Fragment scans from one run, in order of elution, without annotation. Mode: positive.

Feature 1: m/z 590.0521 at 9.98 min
590.0521,10000;
389.2397,287;
505.3259,189;
563.3596,184;
117.0892,168;
564.3654,166;
587.3719,131;
447.2841,129;
467.3003,118;
371.2343,116;
438.2817,114;
108.0793,109;
313.1920,106;
99.0797,104

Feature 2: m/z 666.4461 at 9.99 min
663.0894,10000;
663.4240,9824;
663.7603,8052;
447.2817,7378;
505.3224,5063;
496.3128,4883;
389.2404,4431;
662.7574,4404;
410.2473,4204;
381.2285,3838;
563.3640,3638;
526.3307,3298;
468.2858,3264;
664.0898,3193

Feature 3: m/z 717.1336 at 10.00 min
717.1332,10000;
668.7670,146;
593.3754,142;
668.4335,140;
133.0833,135;
669.1005,119;
475.2919,117;
668.1036,113;
490.3010,111;
682.9238,109;
433.2695,107;
419.2542,106;
117.0872,102;
405.2328,100

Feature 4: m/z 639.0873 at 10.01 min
639.0856,10000;
117.0874,365;
447.2814,233;
389.2436,220;
419.2579,203;
424.2622,200;
505.3247,181;
453.2840,148;
395.2485,143;
380.2394,141;
621.4074,133;
108.0823,132;
331.1997,130;
511.3214,128

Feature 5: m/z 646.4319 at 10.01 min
389.2422,10000;
117.0887,8125;
447.2861,7725;
405.2373,7671;
446.2780,6802;
505.3271,6631;
388.2350,6592;
463.2787,6270;
475.2982,6138;
347.1969,6099;
504.3142,5864;
533.3323,5708;
409.2608,5669;
331.2014,5591

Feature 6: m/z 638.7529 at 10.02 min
638.7530,10000;
389.2444,220;
117.0891,205;
505.3285,168;
447.2852,157;
467.2979,155;
361.2139,139;
419.2527,134;
424.2622,132;
438.2809,123;
635.4031,117;
409.2535,110;
99.0785,107;
511.3241,105

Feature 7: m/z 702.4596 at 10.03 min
702.4592,10000;
453.2832,200;
653.7613,183;
463.2766,178;
653.4207,176;
419.2530,175;
388.2359,166;
117.0880,154;
175.1297,150;
482.3048,139;
157.1217,137;
491.3134,129;
654.4268,125;
347.2044,117

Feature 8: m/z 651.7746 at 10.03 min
389.2433,10000;
447.2824,9404;
505.3255,8359;
563.3652,7017;
417.2569,6982;
637.4040,6826;
117.0892,6528;
504.3193,6265;
405.2415,6021;
463.2813,5776;
648.7546,5532;
649.0840,5342;
648.4136,5269;
621.4083,5024

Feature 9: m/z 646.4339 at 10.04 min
447.2874,10000;
389.2456,9790;
417.2567,8804;
417.7591,8613;
463.2764,8423;
467.3012,8296;
380.2369,8130;
409.2626,7983;
504.3158,7964;
388.2391,7900;
405.2407,7690;
409.7660,6934;
446.2762,6763;
438.2778,5947

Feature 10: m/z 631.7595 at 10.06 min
409.2602,10000;
447.2872,9546;
389.2449,9263;
453.2841,8315;
424.2666,7910;
419.2556,7300;
395.2441,6768;
361.2126,6528;
467.3007,6108;
453.7878,5679;
438.2798,4880;
395.7470,4678;
366.2257,4600;
621.4108,4524

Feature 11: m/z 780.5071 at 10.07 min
780.5077,10000;
732.1437,425;
732.4761,293;
731.8132,250;
731.4766,182;
417.2575,167;
711.4461,162;
446.2606,155;
778.0201,148;
778.8145,143;
726.1280,137;
702.4591,136;
717.1364,133;
117.0902,132

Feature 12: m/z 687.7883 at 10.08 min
687.7873,10000;
375.2309,176;
117.0899,148;
468.2919,146;
389.2467,145;
639.4156,141;
475.3113,135;
175.1308,135;
505.3258,128;
433.2702,128;
679.4502,116;
381.2272,110;
621.4023,107;
493.2952,104

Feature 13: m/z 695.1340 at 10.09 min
374.2241,10000;
409.2632,9463;
638.7551,9390;
490.3044,9053;
133.0847,8906;
389.2466,8774;
639.0874,8223;
432.2651,7739;
115.0735,6558;
433.2724,6372;
313.1939,6328;
447.2866,6284;
467.8058,6094;
461.2860,5933

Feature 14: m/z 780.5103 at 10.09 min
780.5104,10000;
702.7974,248;
468.2873,210;
731.8098,206;
736.4810,202;
133.0834,201;
716.8039,194;
115.0732,189;
195.1109,189;
505.3170,189;
375.2290,187;
373.2177,182;
702.1251,176;
687.7898,168

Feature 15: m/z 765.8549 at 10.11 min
765.8552,10000;
717.4839,407;
717.8228,302;
717.1583,245;
687.8091,198;
419.2691,176;
115.0761,175;
716.8207,168;
388.2494,166;
688.1412,148;
702.1445,145;
173.1005,136;
391.2325,136;
424.7777,126

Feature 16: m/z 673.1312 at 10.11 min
673.1308,10000;
117.0922,283;
505.3430,264;
447.2987,224;
453.3026,197;
671.4467,167;
115.0755,167;
624.7651,159;
108.0873,155;
446.2866,153;
621.4281,153;
424.2764,152;
389.2545,137;
395.2571,137

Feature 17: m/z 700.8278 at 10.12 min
697.1366,10000;
697.4710,9976;
447.2976,7612;
679.4697,6597;
389.2578,6221;
505.3401,5923;
374.2296,5420;
490.3173,4880;
697.8058,4714;
461.2982,4678;
432.2737,4661;
117.0925,4468;
519.3368,4124;
698.1303,4097

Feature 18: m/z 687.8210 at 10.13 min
687.8212,10000;
447.3105,150;
410.2740,124;
621.4393,113;
389.2639,105;
117.0942,90;
449.2850,84;
409.2816,82;
468.3154,78;
623.4217,77;
381.2500,75;
679.4830,74;
497.3429,73;
233.1820,72

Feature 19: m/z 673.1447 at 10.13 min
673.1451,10000;
447.3086,217;
117.0947,144;
621.4402,126;
389.2646,118;
417.2769,110;
108.0889,109;
563.3943,105;
579.3903,94;
402.2761,90;
409.2871,88;
467.3269,88;
505.3542,87;
191.1350,86

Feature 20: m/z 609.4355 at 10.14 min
609.4338,10000;
563.3962,264;
447.3094,257;
505.3539,243;
389.2654,226;
117.0948,220;
438.3021,207;
409.2831,190;
108.0892,177;
313.2106,176;
371.2510,173;
380.2611,172;
448.3135,166;
506.3562,149

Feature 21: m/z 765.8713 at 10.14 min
765.8726,10000;
431.2912,208;
117.0946,202;
687.4965,198;
717.5000,192;
447.3061,159;
621.4466,158;
424.2794,152;
476.3110,152;
144.0832,150;
411.2554,144;
673.4664,137;
711.8217,137;
418.2750,134

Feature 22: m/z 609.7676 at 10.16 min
609.7667,10000;
447.3082,316;
389.2645,269;
563.3975,201;
505.3523,194;
438.3032,152;
331.2187,140;
117.0959,123;
429.2973,119;
175.1380,115;
409.2817,96;
448.3129,91;
467.3195,91;
371.2541,87

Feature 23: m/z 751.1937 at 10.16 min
751.1946,10000;
177.1199,155;
702.8245,130;
703.1488,129;
702.1609,125;
702.4910,123;
419.2809,117;
186.1325,112;
447.3066,112;
418.2694,107;
461.3086,103;
133.0905,102;
432.2787,100;
338.2129,100

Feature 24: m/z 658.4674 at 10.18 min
658.4670,10000;
447.3066,228;
117.0948,219;
389.2645,184;
409.2825,184;
424.2872,164;
505.3510,143;
419.2725,135;
563.3967,131;
115.0787,127;
395.2675,122;
453.3087,121;
186.1283,120;
651.4529,116

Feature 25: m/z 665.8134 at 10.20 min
417.2782,10000;
475.3214,7642;
446.3003,7163;
504.3461,7061;
447.3079,6528;
405.2587,6504;
389.2610,6260;
438.3024,6162;
409.2807,5996;
505.3525,5566;
388.2550,5376;
475.8209,5220;
380.2567,5171;
117.0947,4766

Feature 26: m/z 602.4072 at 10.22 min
389.2450,10000;
447.2838,9380;
467.2972,7261;
409.2591,6523;
380.2358,6157;
438.2785,5952;
351.2163,5679;
467.8007,4685;
496.3218,4351;
313.1899,4087;
409.7651,3965;
117.0897,3936;
322.1957,3733;
371.2396,3569

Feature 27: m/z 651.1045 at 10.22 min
419.2542,10000;
389.2430,7891;
453.2823,7891;
366.2230,7104;
395.2429,6465;
424.2643,6377;
361.2136,6025;
447.2849,5820;
482.3057,5723;
467.2963,5186;
496.3220,5059;
424.7679,4995;
482.8085,4888;
409.2590,4736

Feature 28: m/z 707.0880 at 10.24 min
707.0881,10000;
658.3905,418;
658.7267,315;
658.0568,299;
395.2151,272;
659.0593,241;
117.0828,221;
687.4083,174;
424.2322,169;
511.2890,167;
419.2276,157;
402.2256,156;
505.2955,151;
447.2504,150

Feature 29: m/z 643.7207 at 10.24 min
643.7188,10000;
505.2954,311;
431.2434,282;
447.2592,275;
373.2066,252;
438.2480,249;
491.2799,224;
433.2442,214;
389.2196,207;
117.0813,206;
402.2264,195;
331.1842,190;
371.2091,188;
409.2346,177

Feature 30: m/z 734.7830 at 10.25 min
731.0850,10000;
731.4269,5742;
447.2572,4348;
731.7639,4290;
541.3037,3989;
563.3334,3926;
409.2354,3455;
621.3699,3228;
389.2209,3057;
679.4036,2952;
305.1304,2693;
467.2699,2473;
117.0828,2466;
483.2657,2457

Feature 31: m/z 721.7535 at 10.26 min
721.7539,10000;
447.2496,116;
461.2492,110;
505.2876,104;
409.2303,102;
621.3633,100;
548.3022,96;
389.2162,91;
438.2468,89;
679.4024,85;
563.3283,82;
490.2697,79;
490.7655,79;
460.2520,77

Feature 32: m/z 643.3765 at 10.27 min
643.3770,10000;
380.2108,195;
389.2144,170;
431.2371,165;
447.2493,161;
433.2345,130;
518.2921,129;
505.2873,127;
402.2245,127;
607.3458,119;
621.3625,119;
331.1783,111;
460.2654,107;
375.2022,100

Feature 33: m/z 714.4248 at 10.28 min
447.2525,10000;
432.2299,9219;
403.2121,9165;
519.2885,8130;
377.1814,7603;
658.3824,7588;
117.0804,7549;
658.0488,6953;
490.2684,6895;
712.3975,6860;
692.4085,6768;
519.7930,6753;
151.0729,6641;
692.0637,6553

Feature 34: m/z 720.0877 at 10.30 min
716.3940,10000;
716.7300,9727;
717.0612,7583;
432.2266,6504;
548.2938,5298;
505.2790,5234;
438.2378,4556;
409.2185,4175;
563.3134,3740;
490.7582,3704;
679.3818,3560;
490.2589,3550;
151.0687,3486;
493.2440,3459

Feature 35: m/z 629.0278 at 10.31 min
629.0266,10000;
447.2449,511;
389.2068,320;
505.2785,313;
621.3508,263;
467.2563,247;
380.2050,242;
563.3159,211;
175.1127,203;
627.3444,200;
233.1523,195;
438.2353,190;
117.0775,187;
108.0747,176

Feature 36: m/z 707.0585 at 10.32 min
707.0589,10000;
409.2140,129;
447.2413,115;
563.3131,95;
439.2276,91;
621.3452,85;
679.3766,84;
526.2787,83;
389.2021,80;
410.2076,70;
467.2469,69;
584.3129,67;
410.7141,66;
186.1016,65

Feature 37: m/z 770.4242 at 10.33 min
770.4249,10000;
722.0644,373;
721.7241,346;
563.3085,312;
721.3996,265;
424.2222,241;
722.7322,228;
366.1884,217;
722.3969,207;
419.2134,194;
511.7776,191;
707.0588,189;
497.2657,188;
483.2485,173

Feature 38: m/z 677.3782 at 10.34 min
677.3774,10000;
629.0184,385;
447.2408,354;
628.6837,285;
675.6041,268;
675.1107,263;
674.8624,217;
505.2791,198;
438.2375,196;
629.3592,183;
424.2208,183;
117.0776,179;
331.1681,173;
97.0548,165

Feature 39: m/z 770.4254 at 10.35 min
770.4274,10000;
722.0670,299;
721.7300,293;
117.0773,191;
363.1595,190;
721.3922,186;
768.6863,160;
255.1279,157;
417.7174,157;
460.2394,154;
692.3781,154;
99.0679,151;
707.0525,149;
467.2505,149

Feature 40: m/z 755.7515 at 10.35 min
755.7518,10000;
707.0602,598;
707.7289,550;
707.3931,526;
706.7226,493;
410.2056,185;
526.7675,170;
175.1124,167;
692.0529,166;
497.2613,162;
99.0678,157;
679.3805,156;
410.7027,151;
736.4089,150

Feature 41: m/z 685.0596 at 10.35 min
417.7144,10000;
447.2385,9014;
446.2332,8770;
389.2082,8311;
463.2324,7891;
417.2119,7051;
505.2729,7012;
475.2496,6875;
409.2175,6685;
117.0762,6440;
438.2399,6304;
629.0189,5830;
175.1135,5669;
405.1995,5493

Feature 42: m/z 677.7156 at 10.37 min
677.7151,10000;
447.2460,142;
424.2252,139;
563.3116,135;
389.2072,121;
675.1144,115;
117.0785,110;
629.3586,103;
380.1993,100;
629.0170,98;
675.3640,95;
419.2108,94;
361.1811,90;
505.2815,90

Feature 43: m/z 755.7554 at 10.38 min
755.7559,10000;
707.0635,380;
707.3878,220;
381.1902,172;
115.0628,156;
707.7263,154;
692.0485,145;
410.1982,143;
512.2662,143;
504.2586,140;
706.7238,135;
157.1034,129;
497.2605,125;
117.0759,121

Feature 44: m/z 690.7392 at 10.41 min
687.3818,10000;
447.2437,8337;
389.2091,8144;
446.2362,8126;
504.2691,7739;
505.2820,7010;
380.2035,6931;
687.0457,6868;
409.2225,6800;
475.2550,5866;
637.3420,5849;
688.0574,5718;
388.2017,5638;
687.7236,5638

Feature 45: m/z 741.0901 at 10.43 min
741.0919,10000;
693.0616,174;
692.3912,172;
692.0654,158;
692.7338,110;
99.0717,108;
461.2409,106;
548.2956,97;
342.1809,95;
115.0640,94;
563.3096,91;
432.2276,89;
447.2500,87;
577.8177,87

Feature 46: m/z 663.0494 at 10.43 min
663.0494,10000;
447.2498,256;
409.2234,194;
431.2331,173;
402.2160,170;
331.1779,165;
175.1170,163;
389.2124,144;
505.2824,144;
607.3377,142;
438.2435,135;
489.7722,131;
547.3041,130;
467.2603,129

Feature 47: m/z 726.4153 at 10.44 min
726.4165,10000;
678.0590,464;
678.3912,382;
677.3826,376;
677.7206,304;
453.2415,297;
380.1997,194;
117.0774,168;
511.2871,162;
709.4003,157;
446.2365,136;
555.2993,131;
447.2432,130;
593.3278,127

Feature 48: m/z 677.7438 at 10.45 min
677.7439,10000;
505.2983,97;
651.3807,95;
438.2550,94;
447.2601,91;
389.2208,83;
621.3711,80;
482.2769,77;
477.2691,76;
419.2322,73;
511.7981,72;
496.2920,71;
331.1865,67;
438.7589,67

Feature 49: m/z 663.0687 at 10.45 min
663.0694,10000;
389.2228,189;
447.2609,149;
505.2965,146;
621.3704,144;
431.2510,132;
375.2098,113;
409.2352,106;
431.7499,105;
563.3317,105;
233.1546,99;
371.2127,97;
313.1761,96;
433.2452,95

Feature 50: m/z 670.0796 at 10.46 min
667.8879,10000;
424.2423,9131;
667.6336,9092;
511.8038,8608;
419.2328,8301;
361.1977,7817;
409.2356,7393;
453.2592,6948;
175.1185,6582;
395.2230,6484;
667.3649,6372;
447.2604,6353;
511.2952,6216;
438.2537,6118

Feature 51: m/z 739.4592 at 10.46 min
736.1017,10000;
736.4359,7495;
447.2590,6924;
461.2569,6416;
432.2391,5845;
737.4485,5801;
563.3301,5771;
117.0833,5625;
519.2961,5396;
175.1217,4897;
621.3748,4854;
548.3204,4795;
735.7696,4780;
692.4092,4739

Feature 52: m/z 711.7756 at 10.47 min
711.7765,10000;
663.0794,649;
663.4163,486;
663.7464,413;
662.7494,346;
679.4291,257;
259.1570,225;
709.4297,184;
695.4101,182;
117.0836,175;
447.2714,169;
197.1067,165;
678.4127,164;
533.3218,162

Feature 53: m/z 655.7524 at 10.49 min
489.2971,10000;
447.2670,9634;
402.2370,9307;
431.2549,9033;
460.2733,9019;
496.3001,8545;
373.2204,7812;
438.2619,7651;
117.0836,7578;
409.2438,7466;
433.2527,7339;
467.2833,7266;
375.2147,7251;
313.1815,7051

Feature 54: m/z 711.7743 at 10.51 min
711.7750,10000;
663.4124,207;
663.0749,201;
431.2559,145;
447.2666,136;
662.7456,127;
389.2292,119;
709.4347,117;
409.2425,107;
621.3857,102;
175.1221,101;
467.2792,94;
695.4188,92;
433.2494,90

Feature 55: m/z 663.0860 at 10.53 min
663.0869,10000;
447.2731,140;
607.3708,135;
433.2575,120;
375.2187,110;
563.3536,109;
409.2441,102;
505.3077,93;
467.2854,89;
621.3892,88;
460.2789,85;
496.3033,81;
380.2290,80;
117.0862,75

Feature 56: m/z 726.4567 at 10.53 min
726.4575,10000;
439.2556,155;
447.2726,149;
468.2729,137;
381.2180,134;
410.2388,133;
555.3436,115;
389.2345,113;
467.2874,111;
621.3876,107;
497.2938,102;
679.4324,101;
678.0950,99;
526.8248,94

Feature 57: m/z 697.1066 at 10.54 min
697.1063,10000;
648.4070,592;
648.7476,362;
409.2477,238;
649.0823,238;
648.0710,235;
453.2719,233;
677.7554,220;
482.7950,208;
554.3544,191;
424.2515,187;
447.2744,181;
467.2827,164;
409.7500,156

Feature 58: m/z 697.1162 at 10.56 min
697.1158,10000;
648.7531,404;
648.4219,246;
447.2755,147;
172.1034,131;
419.2476,124;
482.3017,124;
621.3973,111;
535.3280,108;
505.3170,105;
477.2836,104;
313.1868,104;
438.2733,103;
649.0856,103

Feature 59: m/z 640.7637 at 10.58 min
447.2843,10000;
389.2423,8521;
409.2562,8247;
380.2372,8164;
438.2780,7173;
496.3181,6714;
525.3334,6289;
467.2989,6226;
505.3239,5684;
409.7595,5679;
331.2034,5356;
621.4027,4919;
563.3619,4863;
467.7976,4639

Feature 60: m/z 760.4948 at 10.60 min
760.4947,10000;
711.8015,1318;
712.1281,908;
711.4630,548;
712.4618,357;
395.2416,313;
648.0869,261;
712.7990,225;
648.4154,222;
540.3457,202;
697.1255,192;
519.3231,176;
648.7567,172;
380.2427,171

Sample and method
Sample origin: Mus musculus
MS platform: maXis
Run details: time: day after treatment: d16; treatment stage: Post-treatment; treatment: drinking water only (control); method: C18 reverse phase, positive ESI LC-MS/MS; material: feces
